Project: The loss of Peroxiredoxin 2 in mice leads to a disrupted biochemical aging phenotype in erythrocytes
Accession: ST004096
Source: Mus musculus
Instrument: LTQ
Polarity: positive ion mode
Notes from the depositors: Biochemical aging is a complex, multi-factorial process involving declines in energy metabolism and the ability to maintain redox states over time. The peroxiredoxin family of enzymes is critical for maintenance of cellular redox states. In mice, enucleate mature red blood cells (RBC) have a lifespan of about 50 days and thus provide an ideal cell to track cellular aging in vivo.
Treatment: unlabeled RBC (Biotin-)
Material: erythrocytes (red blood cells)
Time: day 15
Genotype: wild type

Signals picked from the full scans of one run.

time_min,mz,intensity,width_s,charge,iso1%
6.34,255.1,3.1e4,23,-,-
6.34,190.1,2.6e4,18,-,-
6.34,281.1,2.3e4,25,-,-
6.34,228.1,2.1e4,15,-,-
6.34,340.6,1.9e4,8,-,-
6.34,125.2,1.5e4,30,-,-
6.34,352.9,1.5e4,4,-,-
6.34,291.2,1.3e4,4,-,-
6.34,328.0,1.1e4,8,-,-
6.34,213.1,3.6e4,23,-,-
6.34,341.3,1.2e4,14,-,-
6.34,433.0,1.2e4,4,-,-
6.35,314.1,1.7e4,19,-,-
6.35,331.1,1.4e4,9,-,-
6.35,439.3,1.3e4,8,-,-
6.35,485.1,1.1e4,3,-,-
6.36,804.4,2.9e4,4,-,-
6.36,332.0,1.2e4,3,-,-
6.36,372.4,1.2e4,8,-,-
6.36,287.1,2.5e4,18,-,-
6.36,309.1,2.4e4,14,-,-
6.36,339.1,1.9e4,5,-,-
6.36,364.1,1.6e4,4,-,-
6.36,406.7,1.5e4,2,-,-
6.36,333.4,1.1e4,4,-,-
6.36,404.4,1.1e4,9,-,-
6.37,137.1,3.4e4,38,-,-
6.37,220.1,3.2e4,19,-,-
6.37,215.1,2.7e4,23,-,-
6.37,241.1,2.3e4,19,-,-
6.38,184.1,6.9e4,22,-,-
6.38,259.8,4.2e4,19,-,-
6.38,408.9,3.3e4,3,-,-
6.38,285.1,2.7e4,19,-,-
6.38,311.1,2.2e4,6,-,-
6.38,128.2,1.7e4,20,-,-
6.38,438.9,1.2e4,4,-,-
6.38,807.4,1.2e4,2,1,42
6.38,347.5,1.0e4,3,-,-
6.38,350.1,9.8e3,5,-,-
6.39,136.2,6.2e4,19,-,-
6.39,193.2,4.2e4,19,-,-
6.39,145.1,3.3e4,32,-,-
6.39,116.2,3.1e4,14,-,-
6.39,231.1,2.8e4,15,-,-
6.39,259.2,2.6e4,16,-,-
6.39,146.1,2.6e4,26,-,-
6.39,280.1,2.5e4,11,-,-
6.39,312.0,2.2e4,7,-,-
6.39,118.2,2.1e4,34,-,-
6.39,315.1,2.1e4,6,-,-
6.39,244.2,2.0e4,18,-,-
6.39,375.4,2.0e4,25,-,-
6.39,258.0,1.7e4,10,-,-
6.39,309.8,1.7e4,8,-,-
6.39,330.9,1.6e4,4,-,-
6.39,414.6,9.8e3,4,-,-
6.39,366.3,9.8e3,8,-,-
6.39,124.1,6.3e4,29,-,-
6.39,526.2,4.0e4,12,1,45
6.39,298.1,3.7e4,22,-,-
6.39,251.1,2.4e4,13,-,-
6.39,468.9,1.9e4,8,-,-
6.39,141.2,1.9e4,33,-,-
6.39,352.3,1.3e4,4,-,-
6.39,351.2,1.0e4,7,-,-
6.40,218.1,2.4e4,14,-,-
6.40,254.1,2.3e4,17,-,-
6.40,238.1,1.6e4,11,-,-
6.40,341.2,1.2e4,7,-,-
6.40,437.3,1.0e4,8,-,-
6.40,336.3,5.4e4,1,-,-
6.40,183.1,4.7e4,33,-,-
6.40,299.0,3.1e4,13,-,-
6.40,330.0,2.6e4,4,-,-
6.40,216.1,2.3e4,11,-,-
6.40,286.1,2.3e4,13,-,-
6.40,262.0,2.2e4,14,-,-
6.40,329.1,2.2e4,8,-,-
6.40,226.1,2.1e4,16,-,-
6.40,140.2,2.0e4,7,-,-
6.40,393.5,1.8e4,4,-,-
6.40,276.1,1.7e4,3,-,-
6.40,381.0,1.2e4,2,-,-
6.40,433.5,1.0e4,5,1,42
6.41,147.1,8.4e4,28,-,-
6.41,127.2,6.8e4,20,-,-
6.41,178.0,4.8e4,50,-,-
6.41,114.2,4.7e4,30,-,-
6.41,211.0,4.2e4,12,-,-
6.41,170.1,4.2e4,23,-,-
6.41,188.1,3.7e4,13,-,-
6.41,143.2,3.4e4,40,-,-
6.41,272.1,3.2e4,6,-,-
6.41,159.2,3.1e4,31,-,-
6.41,162.1,3.1e4,25,-,-
6.41,138.2,3.0e4,22,-,-
6.41,126.2,2.8e4,2,-,-
6.41,257.1,2.7e4,14,-,-
6.41,156.1,2.7e4,2,-,-
6.41,144.2,2.5e4,15,-,-
6.41,134.2,2.5e4,13,-,-
6.41,142.2,2.4e4,5,-,-
6.41,214.1,2.4e4,13,-,-
6.41,158.2,2.3e4,14,-,-
6.41,268.1,1.7e4,8,-,-
6.41,322.1,1.6e4,4,-,-
6.41,113.2,1.6e4,28,-,-
6.41,317.1,1.5e4,9,-,-
6.41,425.1,1.4e4,6,-,-
6.41,377.4,1.2e4,2,-,-
6.41,346.1,1.1e4,2,-,-
6.41,343.2,1.1e4,4,-,-
6.42,194.0,7.2e4,20,-,-
6.42,256.2,3.1e4,21,-,-
6.42,409.5,2.9e4,4,-,-
6.42,353.2,1.2e4,7,-,-
6.43,227.1,2.6e4,21,-,-
6.43,154.2,2.0e4,8,-,-
6.43,429.2,1.1e4,2,-,-
6.43,363.4,2.0e4,7,-,-
6.43,482.8,1.9e4,20,-,-
6.45,322.5,1.5e4,7,-,-
6.45,277.1,1.1e4,4,-,-
6.46,229.1,6.2e4,3,-,-
6.47,245.1,4.1e4,15,-,-
6.47,369.3,3.9e4,24,-,-
6.47,804.6,2.7e4,3,-,-
6.47,419.0,2.2e4,4,-,-
6.47,377.6,1.3e4,4,-,-
6.47,132.2,1.8e4,27,-,-
6.47,496.8,1.1e4,8,-,-
6.48,258.9,1.1e4,3,-,-
6.49,370.3,1.9e4,14,-,-
6.49,329.3,1.7e4,5,-,-
6.49,806.4,1.6e4,5,-,-
6.49,217.1,3.8e4,44,-,-
6.49,804.3,1.6e4,2,-,-
6.49,426.2,1.2e4,3,-,-
6.50,371.3,1.2e4,8,-,-
6.51,209.2,4.5e4,16,-,-
6.51,410.3,3.0e4,2,-,-
6.51,409.0,1.9e4,9,-,-
6.53,336.3,2.1e4,3,-,-
6.55,409.9,1.8e4,6,-,-
6.55,368.7,1.7e4,3,-,-
6.55,278.3,1.4e4,4,-,-
6.56,805.2,1.8e4,5,-,-
6.57,148.1,8.1e4,5,-,-
6.57,123.1,5.5e4,19,-,-
6.57,106.2,1.8e4,3,-,-
6.57,122.2,1.2e4,17,-,-
6.59,409.5,1.7e4,4,-,-
6.61,259.2,1.8e4,7,-,-
6.62,131.2,2.6e4,31,-,-
6.65,410.4,1.9e4,6,-,-
6.65,139.1,2.7e4,49,-,-
6.65,411.1,2.4e4,3,-,-
6.66,115.2,2.8e4,29,-,-
6.66,117.1,1.8e4,40,-,-
6.66,120.2,1.2e4,33,-,-
6.73,409.5,1.1e4,2,-,-
6.76,105.1,3.2e4,44,-,-
6.76,209.1,2.3e4,11,-,-
6.76,337.0,1.2e4,4,-,-
6.76,412.2,1.1e4,5,-,-
6.77,411.8,1.6e4,11,-,-
6.77,323.3,1.2e4,22,-,-
6.80,410.9,1.7e4,8,-,-
6.84,410.3,1.3e4,7,-,-
6.86,411.4,1.9e4,9,-,-
6.93,410.8,1.6e4,6,-,-
6.95,126.1,1.7e4,3,-,-
6.97,337.1,1.4e4,4,-,-
6.97,411.7,1.4e4,10,-,-
6.97,259.9,1.1e4,14,-,-
7.08,394.4,5.2e4,3,-,-
7.08,209.2,1.8e4,5,-,-
7.15,336.2,1.1e4,1,-,-
7.21,805.5,1.1e4,5,-,-
